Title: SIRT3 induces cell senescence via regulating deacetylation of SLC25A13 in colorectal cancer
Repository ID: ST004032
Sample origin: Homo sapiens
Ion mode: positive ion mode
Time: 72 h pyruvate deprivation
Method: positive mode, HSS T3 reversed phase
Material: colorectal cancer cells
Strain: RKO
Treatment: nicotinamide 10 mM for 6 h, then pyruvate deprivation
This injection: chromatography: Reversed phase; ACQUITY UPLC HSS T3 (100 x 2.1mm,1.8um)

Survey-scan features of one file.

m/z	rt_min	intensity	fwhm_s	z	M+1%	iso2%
453.1861	11.57	5.4e6	5	1	27	-
133.0641	11.57	2.7e6	4	-	-	-
370.4023	11.57	2.1e6	3	-	-	-
316.2829	11.57	7.5e5	4	-	-	-
285.2408	11.57	7.4e5	4	-	-	-
520.3376	11.57	4.8e5	19	-	-	-
263.5786	11.57	4.7e5	4	-	-	-
110.5184	11.57	4.4e5	9	-	-	-
448.2297	11.58	1.3e6	4	-	-	-
476.1896	11.58	1.2e6	6	-	-	-
171.0756	11.58	5.1e5	104	-	-	-
130.1586	11.58	4.0e5	36	-	-	-
493.2157	11.58	3.5e5	3	-	-	-
450.2591	11.60	7.6e5	16	-	-	-
408.2552	11.60	5.6e5	20	-	-	-
351.2814	11.60	4.7e5	34	-	-	-
476.2750	11.61	5.2e6	10	-	-	-
449.3462	11.61	4.2e6	4	1	25	-
796.5650	11.61	3.9e6	4	1	49	-
751.5075	11.61	3.9e6	4	1	53	-
110.5216	11.61	3.1e6	12	-	-	-
236.1050	11.61	2.9e6	4	-	-	-
365.3367	11.61	1.9e6	4	-	-	-
256.6182	11.61	1.9e6	4	-	-	-
393.7379	11.61	1.7e6	4	2	38	-
506.2624	11.61	9.5e5	5	-	-	-
285.1681	11.61	9.2e5	5	-	-	-
94.0636	11.61	4.2e5	4	-	-	-
282.1292	11.63	5.1e6	7	2	27	-
789.4634	11.63	2.7e6	4	1	42	-
394.2681	11.63	2.1e6	4	-	-	-
843.5554	11.63	1.7e6	4	1	53	-
302.6425	11.63	1.6e6	4	1	25	-
257.6184	11.63	1.0e6	4	-	-	-
284.3297	11.63	8.3e5	9	-	-	-
308.0386	11.63	7.3e5	16	-	-	-
492.3066	11.64	5.7e6	5	1	26	-
812.4413	11.64	4.3e6	4	1	54	-
935.6046	11.64	2.7e6	4	1	54	-
96.8407	11.64	2.0e6	6	-	-	-
468.7176	11.64	1.9e6	5	1	39	-
702.5615	11.64	7.9e5	31	-	-	-
81.0450	11.64	7.8e5	132	-	-	-
292.1347	11.64	7.4e5	3	-	-	-
117.0753	11.64	5.2e5	3	-	-	-
229.2389	11.66	3.3e6	6	2	31	-
119.0828	11.66	3.3e6	5	-	-	-
866.4765	11.66	3.3e6	3	1	54	-
397.1992	11.66	3.0e6	4	1	28	-
311.2562	11.66	2.3e6	5	1	27	-
457.4707	11.66	2.1e6	6	1	28	-
904.4894	11.66	1.8e6	4	1	60	-
277.0942	11.66	1.1e6	4	-	-	-
165.0750	11.66	9.3e5	3	-	-	-
474.2563	11.66	9.0e5	5	-	-	-
256.5813	11.66	9.0e5	4	-	-	-
312.3609	11.66	8.2e5	6	-	-	-
584.3162	11.66	5.5e5	3	-	-	-
103.8012	11.66	5.5e5	3	-	-	-
107.0854	11.67	3.8e6	6	-	-	-
299.1474	11.67	3.7e6	4	-	-	-
867.3665	11.67	3.5e6	3	1	57	-
519.3250	11.67	3.4e6	10	-	-	-
501.4968	11.67	3.2e6	3	1	29	-
91.0544	11.67	2.6e6	6	-	-	-
442.1687	11.67	2.4e6	4	2	48	-
251.2518	11.67	2.2e6	4	-	-	-
295.1161	11.67	1.9e6	4	-	-	-
443.1697	11.67	1.7e6	3	-	-	-
104.1068	11.67	1.5e6	8	-	-	-
118.0649	11.67	1.3e6	9	-	-	-
251.7535	11.67	1.2e6	3	-	-	-
561.2932	11.67	1.1e6	3	-	-	-
105.0698	11.67	9.4e5	10	-	-	-
298.3452	11.67	8.2e5	7	-	-	-
488.2989	11.67	7.7e5	3	-	-	-
308.2204	11.67	5.5e5	3	-	-	-
557.3174	11.67	5.4e5	7	-	-	-
255.5809	11.68	2.5e6	5	-	-	-
276.0942	11.68	1.8e6	6	-	-	-
235.0676	11.68	1.5e6	4	-	-	-
336.3103	11.68	1.0e6	8	-	-	-
338.1524	11.68	8.0e5	4	-	-	-
341.3031	11.68	6.0e5	13	-	-	-
515.1337	11.68	3.9e5	4	-	-	-
336.1554	11.70	2.5e6	4	-	-	-
110.5215	11.70	2.5e6	4	-	-	-
477.2782	11.70	1.2e6	10	-	-	-
330.1894	11.70	1.2e6	3	-	-	-
111.5217	11.70	8.9e5	4	-	-	-
529.3096	11.70	4.1e5	8	-	-	-
483.3616	11.71	3.1e6	14	1	20	-
256.2258	11.71	3.0e6	6	-	-	-
468.4389	11.71	2.3e6	4	-	-	-
238.0343	11.71	2.3e6	4	-	-	-
231.1514	11.71	1.8e6	4	-	-	-
270.1474	11.71	8.8e5	4	-	-	-
893.2423	11.71	5.4e5	7	-	-	-
123.1165	11.71	3.8e5	9	-	-	-
125.0957	11.71	3.7e5	11	-	-	-
